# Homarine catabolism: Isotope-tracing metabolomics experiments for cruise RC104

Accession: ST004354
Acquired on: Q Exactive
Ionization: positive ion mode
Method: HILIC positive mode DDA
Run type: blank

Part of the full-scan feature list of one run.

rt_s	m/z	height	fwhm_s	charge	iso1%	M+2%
556	272.142	8.7e3	77	-	-	-
556	201.039	7.7e3	47	-	-	-
556	153.139	5.8e3	26	-	-	-
556	159.076	5.6e3	20	-	-	-
557	226.986	1.3e4	47	-	-	-
557	314.997	1.2e4	20	-	-	-
557	138.027	1.2e4	68	-	-	-
557	241.019	1.1e4	27	-	-	-
557	200.933	9.9e3	50	-	-	-
557	185.920	8.1e3	53	-	-	-
557	237.987	6.4e3	23	-	-	-
557	227.018	6.4e3	30	-	-	-
558	225.020	2.2e4	38	-	-	-
558	84.012	1.5e4	56	-	-	-
558	244.118	1.4e4	77	-	-	-
558	302.934	7.2e3	41	-	-	-
558	131.162	6.1e3	21	-	-	-
558	286.936	5.9e3	37	-	-	-
558	396.970	5.4e3	20	-	-	-
560	95.049	1.6e4	11	-	-	-
560	269.010	1.3e4	34	-	-	-
560	83.015	1.2e4	37	-	-	-
560	140.997	1.2e4	57	-	-	-
560	141.014	7.5e3	31	-	-	-
560	352.259	6.5e3	34	-	-	-
561	303.936	1.1e4	13	-	-	-
561	536.165	7.4e3	31	-	-	-
561	138.055	6.8e3	20	-	-	-
561	167.061	6.7e3	18	-	-	-
561	150.027	6.5e3	31	-	-	-
561	324.216	6.4e3	30	-	-	-
563	143.030	8.8e3	75	-	-	-
563	118.035	8.1e3	58	-	-	-
563	173.128	7.0e3	66	-	-	-
563	144.065	6.3e3	36	-	-	-
564	379.826	6.3e3	16	-	-	-
564	301.939	6.0e3	10	-	-	-
566	180.999	9.5e3	17	-	-	-
566	117.114	8.5e3	30	-	-	-
566	199.998	7.5e3	10	-	-	-
566	353.807	5.8e3	10	-	-	-
566	214.180	5.4e3	7	-	-	-
567	237.959	2.4e4	30	-	-	-
567	198.997	2.0e4	33	-	-	-
567	241.954	1.3e4	29	-	-	-
567	244.912	1.2e4	23	-	-	-
567	214.974	8.6e3	29	-	-	-
567	242.020	7.6e3	35	-	-	-
567	196.932	7.3e3	21	-	-	-
567	101.985	7.2e3	30	-	-	-
567	260.890	6.7e3	13	-	-	-
567	90.526	6.0e3	9	-	-	-
569	153.090	1.1e4	14	-	-	-
569	297.881	7.4e3	9	-	-	-
569	198.930	7.2e3	26	-	-	-
569	286.976	5.9e3	23	-	-	-
569	295.883	5.7e3	14	-	-	-
569	246.909	5.7e3	14	-	-	-
569	227.933	5.6e3	16	-	-	-
569	210.058	5.6e3	46	-	-	-
569	377.828	5.4e3	12	-	-	-
570	80.948	1.2e4	35	-	-	-
570	242.914	1.1e4	20	-	-	-
570	200.994	1.0e4	42	-	-	-
570	251.933	8.1e3	28	-	-	-
570	255.934	5.5e3	17	-	-	-
571	95.049	1.7e4	16	-	-	-
571	253.936	6.5e3	16	-	-	-
571	89.080	5.2e3	21	-	-	-
573	335.876	8.7e3	31	-	-	-
573	214.943	7.4e3	42	-	-	-
573	340.348	5.6e3	11	-	-	-
574	222.112	1.2e4	112	-	-	-
574	338.834	7.7e3	20	-	-	-
574	331.881	5.8e3	14	-	-	-
576	263.910	8.1e3	27	-	-	-
576	208.133	6.4e3	17	-	-	-
576	800.965	5.9e3	16	-	-	-
576	345.856	5.8e3	9	-	-	-
576	90.055	5.6e3	13	-	-	-
577	203.043	1.7e4	35	-	-	-
577	205.040	7.4e3	31	-	-	-
577	347.853	6.0e3	10	-	-	-
578	184.181	9.5e3	178	-	-	-
578	96.045	7.5e3	50	-	-	-
581	294.884	1.2e4	25	-	-	-
581	333.879	1.1e4	26	-	-	-
583	145.001	8.3e3	30	-	-	-
583	734.041	7.6e3	8	-	-	-
583	575.033	6.4e3	20	-	-	-
583	202.959	6.0e3	28	-	-	-
583	199.169	5.4e3	13	-	-	-
583	157.938	5.2e3	14	-	-	-
584	95.049	2.3e4	9	-	-	-
584	753.021	1.5e4	39	-	-	-
584	215.089	1.4e4	88	-	-	-
584	186.185	9.4e3	119	-	-	-
584	144.004	7.0e3	26	-	-	-
584	131.162	6.2e3	13	-	-	-
584	265.907	6.2e3	21	-	-	-
584	219.047	5.8e3	22	-	-	-
585	187.144	1.7e4	147	-	-	-
585	77.039	7.8e3	27	-	-	-
585	145.105	6.6e3	7	-	-	-
585	252.904	6.5e3	12	-	-	-
585	128.983	5.6e3	9	-	-	-
585	142.004	5.5e3	18	-	-	-
587	117.102	6.5e3	13	-	-	-
587	195.123	6.4e3	22	-	-	-
588	134.081	2.6e4	36	-	-	-
588	95.049	2.0e4	11	-	-	-
588	260.149	7.4e3	17	-	-	-
588	574.035	6.4e3	20	-	-	-
590	133.063	1.2e4	135	-	-	-
590	383.997	7.7e3	20	-	-	-
590	222.990	6.1e3	16	-	-	-
590	101.035	5.3e3	17	-	-	-
590	176.143	5.2e3	20	-	-	-
593	182.081	1.5e4	26	-	-	-
593	166.086	9.9e3	35	-	-	-
593	237.196	8.2e3	106	-	-	-
593	292.887	6.1e3	25	-	-	-
594	136.076	7.6e3	15	-	-	-
594	381.999	7.5e3	13	-	-	-
594	354.088	7.0e3	34	-	-	-
594	186.196	7.0e3	34	-	-	-
594	113.035	5.7e3	14	-	-	-
595	763.007	1.3e4	35	-	-	-
595	65.027	8.7e3	138	-	-	-
595	304.248	7.9e3	144	-	-	-
595	74.531	7.0e3	12	-	-	-
595	90.055	6.1e3	13	-	-	-
597	761.010	2.4e4	35	-	-	-
597	295.927	6.5e3	14	-	-	-
598	245.186	1.4e4	21	-	-	-
598	190.050	6.8e3	27	-	-	-
598	275.955	5.6e3	8	-	-	-
600	171.185	9.9e3	75	-	-	-
600	392.287	9.0e3	81	-	-	-
600	217.107	6.5e3	111	-	-	-
601	160.097	1.2e4	26	-	-	-
601	213.094	1.0e4	52	-	-	-
601	89.035	8.4e3	16	-	-	-
601	179.064	8.2e3	24	-	-	-
601	244.190	5.3e3	12	-	-	-
602	102.536	1.0e4	12	-	-	-
602	576.031	8.9e3	25	-	-	-
602	174.004	8.8e3	16	-	-	-
602	118.123	6.9e3	15	-	-	-
604	127.087	7.0e3	14	-	-	-
604	170.027	5.4e3	12	-	-	-
605	357.511	9.2e3	8	-	-	-
605	277.953	8.0e3	38	-	-	-
606	735.993	7.6e3	15	-	-	-
606	159.030	7.5e3	74	-	-	-
608	722.015	2.3e4	59	-	-	-
608	724.012	1.0e4	39	-	-	-
608	143.064	9.9e3	47	-	-	-
608	211.978	8.5e3	9	-	-	-
609	95.086	7.2e3	9	-	-	-
609	129.139	6.6e3	56	-	-	-
609	68.050	5.9e3	11	-	-	-
610	214.017	9.2e3	31	-	-	-
610	366.498	8.5e3	9	-	-	-
610	187.126	8.3e3	39	-	-	-
610	309.551	8.1e3	7	-	-	-
612	714.563	2.0e4	24	-	-	-
612	314.543	1.4e4	12	-	-	-
612	343.005	1.2e4	62	-	-	-
612	422.547	9.8e3	20	-	-	-
612	500.053	8.7e3	8	-	-	-
612	171.010	6.1e3	15	-	-	-
613	817.075	2.1e4	30	-	-	-
613	63.027	1.3e4	16	-	-	-
613	555.535	9.9e3	16	-	-	-
613	876.569	9.0e3	20	-	-	-
613	716.561	7.9e3	29	-	-	-
613	162.076	6.7e3	11	-	-	-
614	819.072	2.5e4	40	-	-	-
614	71.038	2.3e4	62	-	-	-
614	236.986	2.2e4	63	-	-	-
614	215.089	1.8e4	42	-	-	-
614	397.044	1.4e4	38	-	-	-
614	871.575	1.2e4	27	-	-	-
614	743.094	1.1e4	36	-	-	-
614	91.543	9.2e3	12	-	-	-
614	114.111	8.2e3	10	-	-	-
614	144.004	5.6e3	7	-	-	-
616	503.050	2.6e4	29	-	-	-
616	660.062	2.6e4	26	-	-	-
616	313.545	2.4e4	24	-	-	-
616	365.550	2.3e4	22	-	-	-
616	366.548	2.0e4	29	-	-	-
616	473.553	1.8e4	10	-	-	-
616	656.068	1.6e4	40	-	-	-
616	184.984	1.6e4	63	-	-	-
616	823.066	1.5e4	36	-	-	-
616	472.555	1.5e4	13	-	-	-
616	741.097	1.4e4	37	-	-	-
616	363.553	1.4e4	16	-	-	-
616	200.001	1.3e4	66	-	-	-
616	739.100	1.1e4	47	-	-	-
616	220.961	1.1e4	66	-	-	-
616	717.558	9.1e3	25	-	-	-
616	554.537	8.7e3	28	-	-	-
616	74.531	8.3e3	9	-	-	-
616	206.102	7.1e3	119	-	-	-
617	392.051	2.3e4	21	-	-	-
617	713.565	2.0e4	24	-	-	-
617	90.061	1.7e4	52	-	-	-
617	611.053	1.4e4	15	-	-	-
617	875.569	1.4e4	22	-	-	-
617	879.064	1.1e4	28	-	-	-
617	471.557	1.1e4	13	-	-	-
617	760.027	1.1e4	5	-	-	-
617	313.143	1.1e4	120	-	-	-
617	358.509	9.3e3	40	-	-	-
617	505.048	8.9e3	28	-	-	-
617	65.027	7.6e3	9	-	-	-
617	178.040	7.2e3	20	-	-	-
617	267.926	6.5e3	5	-	-	-
617	195.088	6.3e3	12	-	-	-
618	416.556	1.9e4	17	-	-	-
618	364.551	1.9e4	22	-	-	-
618	495.062	1.7e4	35	-	-	-
618	232.043	1.6e4	52	-	-	-
618	601.018	1.3e4	51	-	-	-
618	345.002	1.1e4	55	-	-	-
618	870.576	8.5e3	13	-	-	-
619	603.065	2.6e4	24	-	-	-
619	95.049	2.5e4	34	-	-	-
619	712.566	2.1e4	25	-	-	-
619	821.070	2.1e4	36	-	-	-
619	662.059	1.9e4	22	-	-	-
619	873.573	1.5e4	36	-	-	-
619	394.048	1.4e4	32	-	-	-
619	141.067	1.4e4	47	-	-	-
619	199.005	1.3e4	74	-	-	-
619	664.057	1.2e4	12	-	-	-
619	183.160	9.8e3	34	-	-	-
619	367.547	9.1e3	35	-	-	-
619	213.094	8.3e3	37	-	-	-
621	421.548	2.3e4	24	-	-	-
621	658.065	2.2e4	29	-	-	-
621	289.041	2.1e4	45	-	-	-
621	869.079	1.5e4	33	-	-	-
621	550.561	1.4e4	27	-	-	-
621	181.999	1.3e4	54	-	-	-
621	145.061	1.3e4	50	-	-	-
621	602.016	1.2e4	33	-	-	-
621	578.561	1.0e4	23	-	-	-
621	815.078	9.6e3	12	-	-	-
621	158.096	8.0e3	13	-	-	-
621	199.961	7.3e3	13	-	-	-
622	553.556	2.5e4	21	-	-	-
622	554.555	2.3e4	35	-	-	-
622	100.040	2.2e4	22	-	-	-
622	115.060	2.0e4	35	-	-	-
622	238.984	2.0e4	27	-	-	-
622	234.989	1.7e4	62	-	-	-
622	134.096	1.1e4	53	-	-	-
622	825.063	9.7e3	37	-	-	-
622	486.973	8.1e3	12	-	-	-
622	290.937	6.8e3	10	-	-	-
623	711.567	1.8e4	19	-	-	-
623	230.046	1.5e4	54	-	-	-
623	600.019	1.5e4	31	-	-	-
623	130.063	1.1e4	20	-	-	-
623	234.041	9.6e3	14	-	-	-
623	725.047	8.6e3	35	-	-	-
623	116.107	8.5e3	26	-	-	-
623	138.066	7.9e3	10	-	-	-
623	116.002	6.9e3	8	-	-	-
623	151.096	6.5e3	10	-	-	-
625	555.554	1.7e4	28	1	52	-
625	206.987	1.5e4	59	-	-	-
625	609.007	9.8e3	18	-	-	-
625	390.053	9.6e3	13	-	-	-
625	452.044	9.1e3	16	-	-	-
625	580.557	8.6e3	18	-	-	-
625	223.961	7.6e3	30	-	-	-
625	129.139	7.0e3	20	-	-	-
626	240.142	1.0e4	14	-	-	-
626	288.940	9.7e3	48	-	-	-
626	759.030	8.2e3	16	-	-	-
626	309.551	8.0e3	8	-	-	-
626	187.126	6.4e3	7	-	-	-
628	186.971	1.8e4	61	-	-	-
628	187.984	1.5e4	28	-	-	-
628	290.268	1.2e4	12	-	-	-
628	161.092	1.1e4	29	-	-	-
628	244.118	7.3e3	11	-	-	-
628	181.163	7.3e3	28	-	-	-
629	105.090	2.0e4	60	-	-	-
629	359.508	1.7e4	32	-	-	-
629	260.986	1.4e4	45	-	-	-
629	610.055	1.3e4	37	-	-	-
629	187.108	1.2e4	23	-	-	-
629	611.053	1.1e4	10	-	-	-
629	500.005	7.7e3	10	-	-	-
630	86.084	2.4e4	55	-	-	-
630	112.095	1.6e4	62	-	-	-
630	73.035	1.0e4	39	-	-	-
630	126.037	9.1e3	21	-	-	-
630	170.951	5.6e3	8	-	-	-
631	314.544	1.1e4	16	-	-	-
631	218.964	8.9e3	66	-	-	-
631	192.175	8.1e3	7	-	-	-
631	173.128	6.2e3	12	-	-	-
633	714.027	1.8e4	70	-	-	-
633	186.964	1.2e4	64	-	-	-
633	199.961	7.8e3	8	-	-	-
633	129.102	6.9e3	19	-	-	-
634	165.960	1.1e4	66	-	-	-
634	368.495	1.1e4	51	-	-	-
634	195.007	9.6e3	71	-	-	-
634	760.027	9.2e3	11	-	-	-
635	197.010	2.1e4	59	-	-	-
635	95.049	2.1e4	12	-	-	-
635	201.011	1.1e4	73	-	-	-
635	664.056	9.3e3	10	-	-	-
635	95.086	7.7e3	8	-	-	-
635	156.032	7.6e3	15	-	-	-
635	112.076	7.6e3	26	-	-	-
635	170.129	7.2e3	13	-	-	-
637	115.059	2.2e4	111	-	-	-
637	174.988	2.2e4	48	-	-	-
637	232.202	1.8e4	15	-	-	-
637	195.076	1.6e4	12	-	-	-
637	599.021	1.2e4	37	-	-	-
637	360.506	1.0e4	51	-	-	-
637	187.126	1.0e4	30	-	-	-
637	555.536	7.7e3	7	-	-	-
637	554.537	7.1e3	7	-	-	-
637	96.045	6.0e3	9	-	-	-
638	171.994	1.7e4	63	-	-	-
638	182.987	1.6e4	47	-	-	-
638	157.987	1.6e4	48	-	-	-
638	367.497	1.2e4	45	-	-	-
638	167.957	1.2e4	67	-	-	-
638	304.248	8.0e3	29	-	-	-
638	369.494	7.7e3	19	-	-	-
638	89.060	6.5e3	16	-	-	-
638	144.065	5.9e3	10	-	-	-
640	215.088	1.6e4	34	-	-	-
640	193.133	1.2e4	110	-	-	-
640	128.983	1.0e4	64	-	-	-
640	502.002	9.0e3	13	-	-	-
640	181.163	8.6e3	19	-	-	-
640	761.026	7.9e3	20	-	-	-
640	159.030	6.6e3	17	-	-	-
641	223.954	1.5e4	63	-	-	-
641	240.142	9.1e3	112	-	-	-
641	179.064	8.0e3	12	-	-	-
641	722.051	7.5e3	13	-	-	-
641	171.010	7.5e3	15	-	-	-
642	182.970	2.6e4	66	-	-	-
642	157.170	1.5e4	44	-	-	-
642	329.134	9.9e3	25	-	-	-
642	86.080	9.8e3	139	-	-	-
642	197.964	7.7e3	8	-	-	-
642	158.096	6.5e3	15	-	-	-
642	137.107	5.8e3	20	-	-	-
643	95.049	2.6e4	6	-	-	-
643	202.003	1.3e4	38	-	-	-
643	176.092	7.2e3	13	-	-	-
643	132.984	7.2e3	22	-	-	-
645	184.967	2.4e4	69	-	-	-
645	256.165	8.2e3	41	-	-	-
645	486.973	5.3e3	11	-	-	-
646	208.984	1.5e4	60	-	-	-
646	263.932	1.1e4	49	-	-	-
646	366.498	9.4e3	36	-	-	-
646	202.959	8.2e3	11	-	-	-
646	74.033	6.0e3	7	-	-	-
648	214.017	9.7e3	39	-	-	-
648	183.030	9.4e3	19	-	-	-
649	185.987	1.8e4	74	-	-	-
650	242.222	1.5e4	31	-	-	-
650	162.076	1.1e4	58	-	-	-
652	117.955	2.1e4	42	-	-	-
652	212.020	1.4e4	65	-	-	-
652	174.010	1.3e4	63	-	-	-
652	188.968	1.2e4	58	-	-	-
652	160.977	9.0e3	41	-	-	-
652	176.143	8.7e3	21	-	-	-
652	103.087	8.4e3	32	-	-	-
653	199.961	8.2e3	14	-	-	-
653	244.118	6.2e3	8	-	-	-
653	213.094	6.1e3	18	-	-	-
654	142.010	1.2e4	37	-	-	-
654	164.092	9.6e3	22	-	-	-
654	88.113	9.0e3	93	-	-	-
654	172.955	8.5e3	28	-	-	-
656	99.980	1.4e4	21	-	-	-
656	133.968	1.0e4	33	-	-	-
656	307.904	8.6e3	15	-	-	-
656	210.990	6.9e3	30	-	-	-
657	184.037	1.5e4	57	-	-	-
657	160.020	8.6e3	19	-	-	-
